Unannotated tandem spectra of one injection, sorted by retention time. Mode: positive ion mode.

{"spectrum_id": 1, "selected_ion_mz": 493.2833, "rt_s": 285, "mz": [62.9367, 105.0637, 149.0934, 173.0552, 233.0110, 277.1702, 291.1656, 300.1809, 319.1938, 360.2557, 375.2261, 420.2749, 433.2462, 491.2964], "intensity": [19, 20, 26, 20, 20, 31, 27, 21, 29, 24, 23, 20, 25, 100]}

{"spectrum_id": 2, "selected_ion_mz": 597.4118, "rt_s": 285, "mz": [211.0961, 245.0806, 267.1223, 335.1899, 349.2053, 353.2298, 354.1971, 394.2355, 409.2518, 410.2589, 456.2369, 578.3709, 595.2620, 595.3464], "intensity": [37, 25, 28, 23, 28, 100, 25, 28, 54, 25, 23, 28, 22, 65]}

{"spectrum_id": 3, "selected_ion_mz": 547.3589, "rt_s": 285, "mz": [95.0457, 161.0997, 163.0766, 165.0934, 279.1556, 291.2006, 335.1810, 342.2033, 387.2195, 431.2855, 503.2584, 531.3820, 545.3431, 547.3591], "intensity": [12, 10, 13, 11, 14, 10, 14, 10, 11, 13, 11, 16, 52, 100]}

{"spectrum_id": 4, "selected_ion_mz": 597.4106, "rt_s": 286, "mz": [95.0669, 105.0767, 133.1242, 157.0840, 179.0670, 207.0986, 266.0800, 283.0875, 353.2336, 379.2102, 409.2567, 421.2113, 481.3004, 595.3461], "intensity": [25, 24, 24, 32, 34, 25, 29, 36, 31, 31, 30, 26, 24, 100]}

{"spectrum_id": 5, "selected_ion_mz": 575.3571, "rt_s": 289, "mz": [107.0819, 153.0895, 171.1014, 213.1131, 227.1283, 335.2169, 361.1982, 375.2118, 377.1965, 397.2240, 419.2454, 461.2588, 489.2788, 573.3077], "intensity": [25, 32, 74, 46, 100, 31, 25, 33, 29, 25, 39, 29, 28, 45]}

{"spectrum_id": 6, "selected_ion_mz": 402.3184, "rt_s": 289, "mz": [57.0591, 97.1001, 102.0538, 105.0699, 121.0995, 153.0161, 165.1336, 174.0767, 230.1374, 231.1440, 241.0906, 255.0454, 286.2021, 342.2596], "intensity": [15, 18, 30, 19, 24, 16, 16, 68, 100, 20, 15, 16, 25, 22]}

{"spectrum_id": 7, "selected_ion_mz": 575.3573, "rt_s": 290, "mz": [109.0982, 171.1063, 191.1044, 193.1217, 199.0952, 213.1105, 227.1287, 245.1368, 277.1756, 293.1675, 361.1927, 573.3026, 573.3181, 573.3369], "intensity": [57, 43, 44, 77, 69, 51, 100, 41, 57, 41, 47, 48, 45, 78]}

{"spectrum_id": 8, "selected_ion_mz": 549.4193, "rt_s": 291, "mz": [91.0540, 194.0914, 245.1411, 249.1476, 277.1815, 307.1985, 333.1649, 335.1898, 349.1957, 433.2917, 445.2701, 449.2898, 529.3392, 547.3588], "intensity": [10, 11, 8, 17, 10, 9, 9, 10, 11, 9, 10, 13, 9, 100]}

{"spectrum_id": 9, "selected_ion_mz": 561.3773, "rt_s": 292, "mz": [97.0992, 125.0955, 171.1034, 213.1149, 227.1280, 355.2159, 369.2334, 373.2177, 387.2372, 401.2199, 445.2623, 447.2770, 543.3252, 559.3214], "intensity": [30, 31, 41, 55, 100, 33, 33, 38, 32, 28, 29, 27, 41, 87]}

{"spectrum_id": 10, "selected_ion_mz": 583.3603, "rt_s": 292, "mz": [107.0846, 125.0919, 171.1040, 221.1159, 267.1751, 395.2030, 396.2131, 409.2189, 410.2166, 423.2001, 423.2494, 543.1984, 580.3566, 581.3264], "intensity": [47, 40, 54, 43, 42, 54, 51, 63, 59, 63, 41, 43, 58, 100]}

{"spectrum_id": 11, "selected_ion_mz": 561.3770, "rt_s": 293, "mz": [107.0851, 111.0822, 125.0954, 157.0855, 171.1011, 213.1142, 227.1281, 245.1399, 369.2258, 373.2230, 383.2081, 387.2401, 543.3207, 559.3240], "intensity": [41, 48, 53, 43, 100, 35, 93, 38, 35, 63, 47, 60, 42, 58]}

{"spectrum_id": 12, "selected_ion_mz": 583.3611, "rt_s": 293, "mz": [111.0788, 126.1000, 197.0793, 211.0910, 227.1294, 365.2246, 367.1576, 395.2032, 401.2357, 409.2250, 423.2107, 438.2173, 580.3486, 581.3356], "intensity": [33, 41, 87, 58, 35, 34, 39, 100, 35, 42, 35, 36, 79, 64]}

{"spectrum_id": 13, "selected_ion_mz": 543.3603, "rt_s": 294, "mz": [99.0437, 133.1032, 163.1079, 174.0638, 275.1280, 293.2086, 303.1962, 321.1952, 406.2536, 431.2276, 431.2815, 447.2776, 541.2791, 541.3107], "intensity": [60, 40, 59, 42, 55, 45, 54, 52, 40, 61, 65, 100, 62, 45]}

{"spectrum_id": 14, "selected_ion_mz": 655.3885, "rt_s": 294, "mz": [119.0868, 125.0973, 143.0848, 287.1638, 335.1918, 339.2642, 409.2557, 421.2292, 437.2177, 455.2272, 465.2813, 610.3411, 637.3037, 653.3427], "intensity": [30, 31, 29, 33, 28, 32, 36, 29, 39, 43, 39, 36, 32, 100]}

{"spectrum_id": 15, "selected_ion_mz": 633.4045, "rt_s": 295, "mz": [125.0973, 131.0834, 165.0854, 171.1021, 227.1280, 245.1386, 336.1908, 349.1980, 369.2299, 427.2255, 445.2450, 475.2640, 569.3333, 631.3796], "intensity": [50, 26, 24, 85, 100, 30, 22, 25, 27, 25, 33, 24, 27, 50]}

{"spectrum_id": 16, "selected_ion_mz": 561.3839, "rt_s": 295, "mz": [121.0621, 165.1306, 171.1016, 193.1242, 209.1112, 267.1566, 279.1699, 319.1855, 363.2146, 419.2468, 445.2572, 501.3062, 525.3051, 559.3221], "intensity": [37, 41, 68, 36, 36, 39, 40, 43, 40, 36, 38, 37, 39, 100]}

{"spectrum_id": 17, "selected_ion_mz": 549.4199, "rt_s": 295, "mz": [167.0714, 183.1141, 191.1065, 245.1385, 349.1995, 363.2147, 387.2335, 433.2934, 447.2598, 529.3350, 532.3141, 546.3448, 547.2816, 547.3588], "intensity": [14, 12, 11, 17, 12, 17, 13, 12, 11, 12, 13, 12, 13, 100]}

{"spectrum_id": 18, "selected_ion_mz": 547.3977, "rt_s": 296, "mz": [105.0696, 107.0863, 125.0942, 171.1023, 227.1309, 228.1342, 245.1370, 333.1729, 369.2261, 387.2377, 431.2708, 432.2747, 447.2702, 545.3376], "intensity": [25, 33, 51, 29, 38, 29, 43, 26, 37, 49, 27, 29, 25, 100]}

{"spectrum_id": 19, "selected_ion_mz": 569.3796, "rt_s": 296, "mz": [123.0781, 125.0936, 141.0889, 171.1029, 211.0975, 227.1235, 245.1386, 261.1180, 274.1851, 351.2387, 407.2572, 409.2201, 566.3743, 567.3488], "intensity": [55, 48, 41, 67, 59, 58, 45, 41, 36, 42, 39, 88, 71, 100]}

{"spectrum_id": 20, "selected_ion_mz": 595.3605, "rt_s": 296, "mz": [149.0968, 209.0782, 211.0954, 249.1468, 250.1520, 319.1497, 351.2121, 353.2130, 389.2630, 409.2339, 435.2009, 479.2563, 519.3160, 593.3334], "intensity": [43, 54, 40, 58, 42, 41, 56, 48, 40, 41, 49, 53, 47, 100]}

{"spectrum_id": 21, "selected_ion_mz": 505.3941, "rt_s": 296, "mz": [105.0690, 119.0816, 174.0609, 261.1135, 267.1551, 331.1815, 335.1869, 421.2509, 446.2882, 487.3380, 489.3202, 503.2029, 503.3008, 503.3286], "intensity": [25, 20, 17, 23, 21, 23, 19, 20, 17, 42, 19, 17, 100, 100]}

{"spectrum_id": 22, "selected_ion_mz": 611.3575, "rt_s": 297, "mz": [125.0949, 157.0868, 197.0811, 211.0949, 217.0511, 227.1254, 367.2083, 401.2274, 423.1985, 424.2025, 437.2166, 438.2134, 609.3250, 609.3734], "intensity": [12, 13, 13, 24, 9, 12, 10, 12, 100, 20, 38, 12, 11, 11]}

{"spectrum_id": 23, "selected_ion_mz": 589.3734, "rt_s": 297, "mz": [107.0869, 125.0956, 139.0750, 157.0846, 171.1014, 213.1116, 227.1284, 245.1401, 383.2070, 397.2212, 401.2148, 415.2310, 553.3033, 587.3467], "intensity": [23, 48, 21, 44, 80, 51, 100, 25, 64, 34, 47, 44, 26, 29]}

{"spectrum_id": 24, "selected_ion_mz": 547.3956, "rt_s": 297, "mz": [107.0896, 147.1233, 165.0884, 171.0969, 191.1047, 193.1224, 245.1458, 265.1046, 277.1840, 333.1651, 369.2263, 431.2788, 531.3724, 545.3451], "intensity": [23, 25, 30, 41, 23, 25, 23, 22, 22, 26, 23, 23, 23, 100]}

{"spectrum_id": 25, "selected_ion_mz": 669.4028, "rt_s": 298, "mz": [131.0946, 163.0776, 167.1163, 184.0759, 217.1578, 227.1311, 251.1254, 261.1500, 293.1351, 375.2082, 481.2324, 628.3970, 667.3389, 669.4084], "intensity": [37, 46, 44, 44, 38, 51, 49, 44, 44, 54, 79, 43, 95, 100]}

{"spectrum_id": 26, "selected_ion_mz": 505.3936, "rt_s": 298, "mz": [101.9621, 166.0768, 169.1042, 173.1309, 249.9420, 267.1528, 281.1703, 319.1856, 347.1774, 487.3413, 488.3237, 502.2840, 503.2939, 503.3304], "intensity": [18, 18, 19, 25, 19, 25, 18, 20, 18, 22, 21, 20, 97, 100]}

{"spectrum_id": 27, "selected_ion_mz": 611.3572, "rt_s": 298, "mz": [119.0867, 120.0883, 169.1198, 171.1001, 211.0943, 227.1276, 423.2012, 437.2136, 438.2159, 451.2251, 608.4025, 609.3153, 609.3550, 609.3698], "intensity": [27, 30, 27, 45, 65, 35, 85, 100, 38, 37, 31, 80, 31, 36]}

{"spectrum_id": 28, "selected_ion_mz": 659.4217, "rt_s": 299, "mz": [125.0953, 145.1007, 163.1126, 171.1026, 191.1040, 227.1274, 228.1357, 265.1428, 283.1572, 333.1670, 333.2067, 415.2385, 435.2351, 453.2469], "intensity": [29, 43, 25, 63, 40, 100, 32, 59, 27, 24, 24, 45, 31, 34]}

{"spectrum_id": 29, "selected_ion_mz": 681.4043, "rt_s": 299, "mz": [121.0666, 125.0937, 143.0825, 163.1115, 175.1095, 184.0758, 221.1160, 227.1252, 437.2153, 493.2411, 678.4080, 679.3366, 679.4045, 679.4565], "intensity": [41, 46, 45, 40, 38, 42, 38, 71, 47, 100, 50, 63, 48, 42]}

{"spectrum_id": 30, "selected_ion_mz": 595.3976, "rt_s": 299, "mz": [105.0692, 123.0504, 195.1002, 207.1016, 211.0957, 267.1540, 279.1554, 338.1800, 352.2204, 379.2096, 391.2032, 407.2393, 495.2530, 593.3389], "intensity": [58, 51, 37, 43, 41, 39, 44, 41, 41, 44, 36, 35, 40, 100]}

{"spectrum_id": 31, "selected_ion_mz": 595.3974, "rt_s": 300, "mz": [171.0959, 175.1120, 191.1019, 193.1228, 267.1555, 351.2143, 363.2218, 375.1868, 407.2373, 409.2232, 416.2663, 437.1995, 495.2534, 593.3329], "intensity": [30, 45, 47, 29, 50, 33, 31, 33, 53, 53, 31, 50, 38, 100]}

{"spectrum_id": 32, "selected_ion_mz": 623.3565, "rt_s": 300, "mz": [125.0941, 133.1012, 161.0920, 209.0791, 211.0946, 227.1293, 391.1994, 395.2426, 409.2621, 417.2329, 435.1977, 437.2149, 621.3233, 621.3913], "intensity": [31, 30, 30, 95, 48, 35, 28, 30, 26, 27, 100, 77, 29, 87]}

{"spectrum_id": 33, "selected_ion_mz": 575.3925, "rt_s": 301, "mz": [97.1008, 107.0871, 111.0788, 125.0965, 135.0806, 153.0907, 171.1025, 227.1286, 228.1311, 245.1346, 369.2262, 387.2372, 388.2393, 415.2316], "intensity": [33, 20, 17, 53, 17, 31, 68, 100, 18, 31, 44, 45, 21, 31]}

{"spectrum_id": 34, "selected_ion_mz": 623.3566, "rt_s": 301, "mz": [109.0675, 137.0951, 209.0791, 211.1004, 227.1318, 317.1765, 435.2026, 437.2323, 438.2129, 562.3416, 608.3336, 620.3887, 621.3137, 621.3919], "intensity": [46, 41, 100, 46, 37, 33, 69, 32, 35, 37, 34, 85, 39, 63]}

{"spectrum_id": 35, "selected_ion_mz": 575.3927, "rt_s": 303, "mz": [97.1016, 107.0850, 125.0960, 126.0988, 153.0918, 171.0997, 227.1275, 245.1369, 363.2121, 369.2265, 387.2386, 388.2478, 415.2318, 557.3311], "intensity": [39, 28, 59, 23, 25, 79, 100, 46, 31, 34, 29, 25, 29, 29]}

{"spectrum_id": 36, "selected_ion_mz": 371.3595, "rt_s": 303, "mz": [112.0471, 140.0822, 147.0245, 165.0534, 176.0686, 193.0594, 211.2034, 221.1130, 239.1039, 268.2643, 269.2643, 270.2710, 295.1751, 369.2006], "intensity": [4, 4, 4, 7, 4, 4, 14, 4, 4, 100, 22, 5, 4, 6]}

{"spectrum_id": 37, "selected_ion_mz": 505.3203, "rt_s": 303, "mz": [163.1099, 193.1230, 216.1235, 251.1301, 317.1727, 318.1753, 320.1616, 363.2084, 445.2926, 485.2982, 487.3408, 489.3456, 491.2899, 503.3269], "intensity": [9, 8, 7, 9, 100, 14, 9, 11, 12, 9, 12, 7, 11, 42]}

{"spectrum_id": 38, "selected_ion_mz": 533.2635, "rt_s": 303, "mz": [175.0777, 175.1094, 185.1353, 195.0845, 247.1291, 253.0859, 277.1762, 317.1752, 319.1863, 333.2090, 375.2117, 517.2933, 531.2968, 531.3630], "intensity": [32, 27, 25, 29, 27, 27, 55, 30, 43, 30, 25, 25, 28, 100]}

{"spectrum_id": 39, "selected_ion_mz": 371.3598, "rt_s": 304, "mz": [95.0843, 127.1649, 129.0782, 134.1010, 135.0860, 163.1503, 171.1141, 197.0082, 234.1077, 267.1091, 268.2636, 269.2721, 270.2839, 303.0828], "intensity": [18, 13, 12, 11, 12, 11, 11, 12, 11, 11, 100, 18, 11, 11]}

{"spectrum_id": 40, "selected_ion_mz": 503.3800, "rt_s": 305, "mz": [156.0935, 163.1503, 183.0763, 307.1872, 317.1681, 318.1801, 339.0918, 345.2050, 345.2346, 403.2000, 443.2795, 445.2867, 489.3272, 501.3114], "intensity": [57, 37, 72, 38, 100, 68, 37, 46, 41, 43, 36, 51, 36, 77]}

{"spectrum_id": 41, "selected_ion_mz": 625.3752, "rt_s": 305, "mz": [97.1011, 107.0858, 125.0959, 171.1002, 189.1076, 211.0930, 212.0987, 227.1280, 228.1308, 415.2314, 437.2148, 438.2157, 439.2254, 623.3364], "intensity": [6, 5, 13, 12, 7, 43, 4, 15, 4, 10, 100, 16, 5, 5]}

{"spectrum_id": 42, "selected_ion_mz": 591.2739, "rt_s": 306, "mz": [122.0363, 129.0690, 137.0592, 138.0643, 160.0514, 174.0703, 175.0750, 188.0822, 189.0894, 203.1079, 205.0492, 247.0571, 403.2448, 589.3790], "intensity": [21, 22, 69, 21, 34, 24, 23, 34, 28, 70, 100, 26, 22, 42]}

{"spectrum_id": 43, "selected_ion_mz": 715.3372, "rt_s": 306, "mz": [117.0328, 134.0350, 137.0590, 145.0283, 146.0336, 149.0594, 151.0744, 163.0762, 177.0542, 178.0573, 189.0894, 203.1050, 205.0495, 247.0589], "intensity": [12, 6, 14, 54, 5, 8, 4, 3, 100, 9, 7, 5, 3, 4]}

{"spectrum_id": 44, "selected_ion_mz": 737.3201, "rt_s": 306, "mz": [95.0854, 149.0574, 177.0528, 184.0668, 209.1236, 227.1245, 435.2399, 509.2839, 543.1953, 636.3819, 733.4564, 735.2363, 735.3580, 735.4179], "intensity": [79, 55, 56, 57, 75, 52, 54, 53, 58, 50, 75, 53, 100, 62]}

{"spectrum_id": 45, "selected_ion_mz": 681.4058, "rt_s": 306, "mz": [184.0729, 193.1212, 211.0921, 227.1265, 267.1193, 309.1663, 351.2187, 437.2041, 438.1876, 493.2364, 678.3777, 679.3672, 679.3961, 679.4326], "intensity": [50, 46, 44, 50, 100, 44, 43, 46, 57, 46, 50, 63, 52, 69]}

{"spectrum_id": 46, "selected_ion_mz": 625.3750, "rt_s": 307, "mz": [97.1004, 125.0952, 145.1041, 149.1368, 171.1012, 211.0921, 211.1253, 212.0965, 227.1281, 415.2292, 437.2140, 438.2145, 623.3094, 623.3683], "intensity": [8, 12, 6, 8, 16, 48, 11, 10, 17, 6, 100, 33, 8, 13]}

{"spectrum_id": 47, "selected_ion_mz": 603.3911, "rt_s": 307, "mz": [97.1004, 125.0966, 153.0906, 171.1011, 227.1285, 228.1295, 245.1387, 379.2121, 397.2225, 398.2221, 415.2315, 585.3265, 601.3591, 603.3837], "intensity": [18, 36, 27, 61, 100, 19, 14, 16, 46, 17, 37, 18, 17, 43]}

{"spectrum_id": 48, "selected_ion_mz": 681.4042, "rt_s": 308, "mz": [107.0809, 125.0989, 173.1328, 184.0758, 211.0923, 267.1209, 283.1507, 435.2588, 437.2129, 453.2386, 493.2401, 679.3698, 679.4106, 679.4438], "intensity": [36, 50, 34, 67, 33, 58, 35, 35, 37, 36, 84, 64, 57, 100]}

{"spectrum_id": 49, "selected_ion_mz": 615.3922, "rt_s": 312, "mz": [105.0717, 137.0921, 151.1110, 305.1419, 335.1833, 391.2079, 409.2215, 410.2097, 415.2241, 417.2399, 425.2520, 597.3204, 612.3357, 613.3339], "intensity": [65, 69, 100, 74, 85, 65, 95, 65, 75, 67, 68, 69, 87, 100]}

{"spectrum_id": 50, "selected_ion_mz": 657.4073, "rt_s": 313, "mz": [125.0943, 149.0640, 153.0912, 161.0966, 171.1010, 205.1230, 227.1269, 281.1406, 415.2354, 469.2370, 621.3425, 639.3441, 640.3430, 654.3526], "intensity": [38, 30, 39, 40, 67, 28, 100, 29, 28, 63, 36, 35, 40, 36]}

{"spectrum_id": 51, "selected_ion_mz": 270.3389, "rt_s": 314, "mz": [95.0902, 96.9961, 103.0554, 128.1084, 149.1637, 154.9801, 156.1734, 158.1876, 167.8626, 173.0916, 181.0212, 191.0806, 225.0780, 227.0992], "intensity": [34, 36, 33, 35, 35, 38, 34, 100, 41, 36, 36, 43, 34, 40]}

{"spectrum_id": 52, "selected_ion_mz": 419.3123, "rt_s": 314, "mz": [87.0051, 97.0941, 124.0450, 131.0847, 175.9999, 183.0953, 211.1215, 218.0483, 263.1235, 373.1601, 401.2688, 416.2554, 417.2244, 417.2642], "intensity": [39, 33, 34, 47, 34, 34, 37, 34, 34, 45, 49, 40, 41, 100]}

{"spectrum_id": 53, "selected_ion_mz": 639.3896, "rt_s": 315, "mz": [125.0960, 199.1495, 211.0951, 226.1165, 227.1295, 235.1285, 419.2418, 421.2433, 429.2303, 437.2151, 438.2156, 451.2295, 637.3317, 637.3655], "intensity": [56, 37, 64, 40, 100, 41, 36, 35, 42, 56, 37, 100, 48, 64]}

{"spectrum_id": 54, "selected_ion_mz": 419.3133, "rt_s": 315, "mz": [147.1283, 165.0714, 301.1464, 305.1864, 329.1837, 331.2254, 333.9598, 361.2394, 376.2746, 401.2629, 410.0179, 416.2489, 417.2108, 417.2622], "intensity": [25, 23, 25, 34, 24, 23, 25, 34, 24, 41, 22, 32, 34, 100]}

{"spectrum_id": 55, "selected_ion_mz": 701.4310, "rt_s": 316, "mz": [135.0863, 149.1347, 161.0921, 163.1176, 205.1232, 271.0827, 343.1913, 389.2292, 539.3162, 540.3264, 548.3633, 697.4333, 698.4323, 699.4269], "intensity": [75, 58, 60, 58, 66, 66, 65, 69, 85, 66, 59, 99, 90, 100]}

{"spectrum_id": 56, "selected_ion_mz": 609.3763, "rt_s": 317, "mz": [191.1109, 193.1146, 271.1202, 295.1272, 319.1414, 337.1016, 421.2201, 467.2737, 533.3608, 606.3449, 606.4052, 607.3049, 607.3633, 609.3693], "intensity": [62, 38, 47, 45, 38, 42, 40, 55, 44, 52, 100, 71, 65, 81]}

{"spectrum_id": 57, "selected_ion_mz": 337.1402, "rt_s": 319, "mz": [82.0835, 105.0327, 107.0501, 118.0054, 160.9910, 162.9851, 164.9831, 167.0547, 168.9802, 179.0015, 194.1164, 197.0130, 225.1050, 335.1781], "intensity": [45, 84, 43, 43, 51, 45, 80, 43, 45, 100, 43, 71, 50, 75]}

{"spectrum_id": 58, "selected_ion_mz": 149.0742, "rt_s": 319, "mz": [46.9398, 50.9755, 70.0096, 74.9576, 92.0339, 96.9727, 100.0615, 105.0335, 106.0349, 106.8856, 114.8961], "intensity": [4, 3, 3, 4, 5, 4, 4, 100, 21, 3, 3]}

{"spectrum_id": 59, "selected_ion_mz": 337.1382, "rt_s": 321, "mz": [105.0353, 105.0722, 119.0884, 128.0658, 131.0149, 147.9857, 150.0636, 160.9922, 162.0044, 204.1388, 206.1553, 239.2412, 251.8034, 265.1402], "intensity": [100, 44, 53, 49, 39, 39, 50, 64, 39, 42, 46, 56, 50, 48]}

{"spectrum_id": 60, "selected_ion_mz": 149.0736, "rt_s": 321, "mz": [78.9308, 105.0335, 106.0300, 107.0459], "intensity": [12, 100, 18, 6]}

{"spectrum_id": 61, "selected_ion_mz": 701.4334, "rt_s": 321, "mz": [161.1324, 201.1282, 245.1386, 247.1362, 249.1399, 333.1990, 337.1082, 337.1437, 387.2148, 388.2119, 389.2303, 539.3107, 540.3226, 585.3541], "intensity": [43, 40, 50, 39, 47, 35, 81, 37, 71, 46, 72, 100, 53, 35]}

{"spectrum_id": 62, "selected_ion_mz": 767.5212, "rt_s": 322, "mz": [123.0798, 125.0967, 147.1184, 209.1104, 211.0927, 335.2188, 351.2126, 353.2304, 437.2163, 438.2117, 455.2654, 579.3481, 580.3435, 765.4392], "intensity": [35, 100, 29, 38, 31, 30, 30, 48, 54, 40, 32, 92, 35, 49]}

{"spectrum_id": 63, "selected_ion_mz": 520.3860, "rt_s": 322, "mz": [121.1036, 125.0001, 147.0798, 169.1077, 175.0738, 184.0728, 185.0755, 225.1196, 293.2102, 300.0185, 337.1021, 501.3233, 517.3113, 518.3134], "intensity": [13, 24, 10, 10, 10, 100, 13, 17, 10, 10, 11, 10, 14, 10]}

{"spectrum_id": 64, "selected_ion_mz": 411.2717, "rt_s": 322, "mz": [95.0850, 130.9852, 155.1434, 171.8667, 173.1334, 175.0750, 175.1461, 185.0809, 202.0614, 211.1024, 257.0526, 261.1915, 309.1666, 339.1614], "intensity": [72, 84, 91, 63, 79, 69, 76, 76, 65, 100, 66, 71, 65, 72]}

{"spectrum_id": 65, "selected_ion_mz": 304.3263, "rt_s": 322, "mz": [91.0539, 115.0537, 155.9793, 168.0069, 175.1487, 181.0693, 186.0127, 212.2374, 213.2365, 217.1359, 218.1451, 227.0542, 227.1111, 266.2778], "intensity": [32, 14, 11, 13, 16, 11, 11, 100, 33, 11, 13, 11, 13, 12]}

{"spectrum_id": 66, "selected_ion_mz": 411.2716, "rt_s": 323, "mz": [99.0476, 105.0645, 109.1008, 112.0407, 132.0866, 133.0990, 135.1208, 145.1019, 201.9514, 203.1230, 204.0508, 222.1194, 286.2649, 295.1443], "intensity": [92, 80, 98, 78, 77, 78, 89, 78, 81, 86, 100, 86, 83, 84]}

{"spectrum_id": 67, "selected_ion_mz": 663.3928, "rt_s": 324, "mz": [125.0936, 161.0977, 173.0969, 195.0970, 209.1150, 211.0969, 249.1077, 411.2395, 437.2173, 475.2243, 476.2385, 493.2608, 660.3792, 661.4086], "intensity": [58, 32, 40, 37, 28, 57, 100, 37, 45, 50, 38, 35, 32, 38]}

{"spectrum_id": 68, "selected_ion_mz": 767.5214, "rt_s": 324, "mz": [107.0850, 123.0415, 135.0826, 163.1124, 185.1271, 338.1992, 353.2314, 399.2353, 403.1890, 437.2050, 579.3426, 609.3445, 765.4471, 765.5173], "intensity": [64, 89, 74, 56, 49, 53, 100, 55, 55, 54, 100, 55, 69, 50]}

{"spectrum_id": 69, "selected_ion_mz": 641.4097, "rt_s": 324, "mz": [125.0941, 135.1151, 145.1007, 163.1121, 164.1120, 187.1089, 209.1162, 227.1286, 228.1302, 329.1711, 397.2188, 399.2526, 453.2492, 639.3446], "intensity": [35, 40, 31, 52, 38, 26, 35, 100, 32, 29, 43, 29, 27, 50]}

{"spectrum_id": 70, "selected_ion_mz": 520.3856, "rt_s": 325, "mz": [98.9852, 104.1068, 119.0825, 124.9989, 149.0937, 166.0633, 184.0735, 185.0759, 199.0342, 333.1986, 337.1098, 502.3302, 517.3182, 518.3170], "intensity": [7, 19, 4, 26, 4, 7, 100, 7, 4, 6, 4, 6, 7, 4]}

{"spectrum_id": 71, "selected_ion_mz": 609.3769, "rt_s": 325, "mz": [195.1158, 211.0925, 227.1280, 331.2321, 337.1053, 339.2530, 365.1899, 404.2555, 421.2162, 422.2300, 437.2201, 438.2300, 607.3407, 607.3922], "intensity": [35, 40, 86, 35, 75, 48, 42, 38, 100, 44, 50, 38, 92, 53]}

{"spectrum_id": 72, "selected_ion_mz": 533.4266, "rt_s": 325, "mz": [142.0732, 146.1047, 166.0896, 179.0691, 199.1436, 267.1494, 275.1606, 337.1101, 349.1968, 389.2247, 461.2748, 513.2909, 531.2961, 531.3644], "intensity": [12, 12, 12, 11, 12, 12, 15, 16, 15, 13, 12, 14, 21, 100]}

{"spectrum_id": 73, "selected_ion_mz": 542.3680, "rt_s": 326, "mz": [104.1059, 107.0854, 109.0964, 177.1278, 219.1004, 223.1328, 261.1076, 263.1972, 269.2221, 317.1642, 337.2778, 359.2473, 483.2473, 484.2489], "intensity": [47, 25, 26, 34, 26, 23, 26, 23, 27, 24, 51, 25, 100, 36]}

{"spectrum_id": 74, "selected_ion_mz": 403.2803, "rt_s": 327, "mz": [116.0561, 117.0630, 123.0104, 169.1013, 242.1468, 246.0802, 249.1153, 262.1337, 279.1560, 287.1599, 337.1059, 345.1344, 385.2289, 401.2590], "intensity": [64, 62, 70, 65, 74, 70, 62, 66, 74, 100, 66, 65, 70, 75]}

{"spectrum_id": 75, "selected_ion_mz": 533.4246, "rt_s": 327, "mz": [95.0863, 119.0841, 123.0766, 131.0856, 151.0686, 164.0811, 317.1746, 335.1940, 368.2625, 417.2194, 515.3143, 530.3232, 531.3004, 531.3625], "intensity": [12, 13, 15, 13, 12, 13, 22, 13, 13, 13, 13, 14, 16, 100]}

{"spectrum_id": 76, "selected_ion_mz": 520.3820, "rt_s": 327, "mz": [98.9856, 104.1071, 105.1133, 124.9984, 166.0623, 184.0733, 185.0746, 258.1094, 267.1589, 337.2897, 501.3210, 502.3256, 503.3217, 517.3107], "intensity": [6, 13, 7, 32, 8, 100, 10, 7, 7, 8, 7, 8, 10, 9]}

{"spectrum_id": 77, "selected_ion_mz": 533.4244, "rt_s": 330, "mz": [125.0962, 145.1043, 148.0922, 159.1169, 177.1071, 219.1362, 243.1274, 271.1709, 279.1905, 312.2058, 419.2770, 530.3521, 531.2887, 531.3638], "intensity": [11, 11, 11, 14, 11, 13, 11, 14, 18, 12, 15, 17, 16, 100]}

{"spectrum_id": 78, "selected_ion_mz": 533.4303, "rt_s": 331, "mz": [107.0850, 190.0922, 227.1325, 267.1546, 307.1838, 311.2541, 382.2184, 419.2354, 459.3038, 475.3004, 515.3383, 530.3560, 531.2891, 531.3644], "intensity": [17, 14, 13, 13, 19, 15, 13, 14, 15, 13, 14, 20, 20, 100]}

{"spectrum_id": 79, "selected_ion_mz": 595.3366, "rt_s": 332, "mz": [203.0552, 265.0081, 283.0194, 295.1541, 313.2730, 314.2729, 337.0988, 415.2202, 416.2173, 433.2298, 575.3220, 593.3354, 593.3760, 595.3344], "intensity": [43, 46, 82, 27, 100, 33, 27, 70, 33, 39, 45, 41, 51, 29]}

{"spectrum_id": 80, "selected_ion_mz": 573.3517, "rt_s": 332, "mz": [95.0848, 98.9841, 155.0094, 165.0867, 211.0923, 239.2386, 263.1675, 313.2737, 314.2763, 317.0644, 385.2354, 571.3247, 571.3775, 573.3601], "intensity": [7, 16, 25, 10, 7, 8, 8, 100, 24, 7, 6, 10, 11, 7]}

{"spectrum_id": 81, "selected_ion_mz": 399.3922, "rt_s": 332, "mz": [109.1028, 133.0643, 136.9692, 144.0758, 199.0873, 214.9408, 227.1289, 235.0304, 253.0637, 261.0950, 296.2937, 297.2988, 298.2963, 312.1947], "intensity": [7, 6, 7, 7, 7, 8, 12, 6, 6, 9, 100, 30, 18, 8]}

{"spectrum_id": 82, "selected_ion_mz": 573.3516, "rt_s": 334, "mz": [98.9812, 104.1125, 155.0089, 165.0828, 171.1007, 193.1201, 275.1216, 313.2766, 314.2755, 333.1921, 351.1888, 407.1956, 571.3465, 573.3530], "intensity": [21, 15, 18, 15, 22, 15, 47, 100, 47, 18, 17, 18, 19, 27]}

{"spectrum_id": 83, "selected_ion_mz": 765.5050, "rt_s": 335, "mz": [171.1045, 211.0933, 227.1245, 229.0814, 291.1446, 437.2161, 439.2223, 455.2338, 561.3201, 577.3354, 579.3469, 589.3002, 763.4272, 763.4766], "intensity": [71, 64, 60, 70, 66, 100, 77, 58, 59, 97, 60, 58, 89, 75]}

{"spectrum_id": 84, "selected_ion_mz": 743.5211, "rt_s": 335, "mz": [123.0812, 125.0958, 143.1038, 155.1078, 171.0997, 227.1255, 273.1424, 275.2066, 415.2355, 417.2338, 419.3106, 437.2088, 569.3282, 741.4238], "intensity": [29, 40, 27, 24, 36, 100, 26, 28, 69, 27, 27, 31, 50, 51]}

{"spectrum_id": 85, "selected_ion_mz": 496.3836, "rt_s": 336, "mz": [98.9838, 104.1072, 105.1092, 125.0008, 159.1128, 166.0631, 184.0735, 185.0752, 258.1111, 261.1852, 313.2791, 478.3291, 479.3361, 493.2880], "intensity": [4, 11, 3, 37, 3, 4, 100, 10, 4, 2, 8, 10, 2, 2]}

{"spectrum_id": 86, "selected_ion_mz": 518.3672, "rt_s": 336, "mz": [104.1099, 119.0835, 137.0951, 146.9816, 191.1025, 263.1299, 297.1598, 313.2724, 351.2150, 459.2476, 460.2509, 515.3056, 515.3771, 516.3052], "intensity": [24, 23, 16, 24, 34, 22, 16, 25, 21, 100, 35, 19, 29, 26]}

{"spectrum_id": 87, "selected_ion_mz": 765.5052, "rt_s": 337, "mz": [109.1049, 125.0965, 211.0947, 227.1265, 265.1425, 351.2128, 353.2290, 363.2174, 421.2115, 437.2133, 577.3305, 578.3373, 579.3528, 763.4461], "intensity": [36, 43, 48, 37, 60, 55, 79, 43, 36, 73, 100, 45, 48, 77]}

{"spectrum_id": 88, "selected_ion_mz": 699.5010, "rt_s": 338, "mz": [227.1292, 241.0499, 245.1362, 258.1889, 293.1710, 347.1882, 381.2392, 389.2285, 415.2522, 493.3189, 497.3197, 511.2977, 511.3403, 697.4149], "intensity": [75, 54, 81, 60, 80, 54, 58, 74, 76, 55, 77, 55, 69, 100]}

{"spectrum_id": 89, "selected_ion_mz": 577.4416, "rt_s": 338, "mz": [119.0857, 144.0329, 229.1399, 237.1295, 267.1529, 275.1273, 293.1732, 321.2081, 333.1996, 419.2795, 435.2774, 449.2626, 461.2704, 575.3552], "intensity": [54, 47, 61, 69, 55, 100, 46, 57, 55, 69, 48, 50, 57, 78]}

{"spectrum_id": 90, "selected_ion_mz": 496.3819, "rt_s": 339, "mz": [104.1051, 107.0871, 109.1049, 124.0517, 124.9997, 127.1112, 167.1061, 184.0737, 185.0765, 205.1231, 239.2320, 298.9382, 313.2762, 478.3183], "intensity": [22, 5, 5, 5, 26, 5, 5, 100, 14, 5, 5, 5, 8, 6]}

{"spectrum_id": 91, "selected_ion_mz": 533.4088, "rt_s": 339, "mz": [97.0686, 125.0940, 151.1081, 191.1026, 193.1202, 194.1495, 249.1410, 261.1339, 267.1743, 277.1705, 347.2228, 477.5517, 530.3504, 531.3632], "intensity": [7, 10, 10, 9, 7, 8, 8, 7, 7, 8, 7, 7, 7, 100]}

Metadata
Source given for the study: LapTop
Instrument: maXis
Study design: 47 runs from 96-well plate positions, measured on a maXis instrument.
Study: LapTop v2
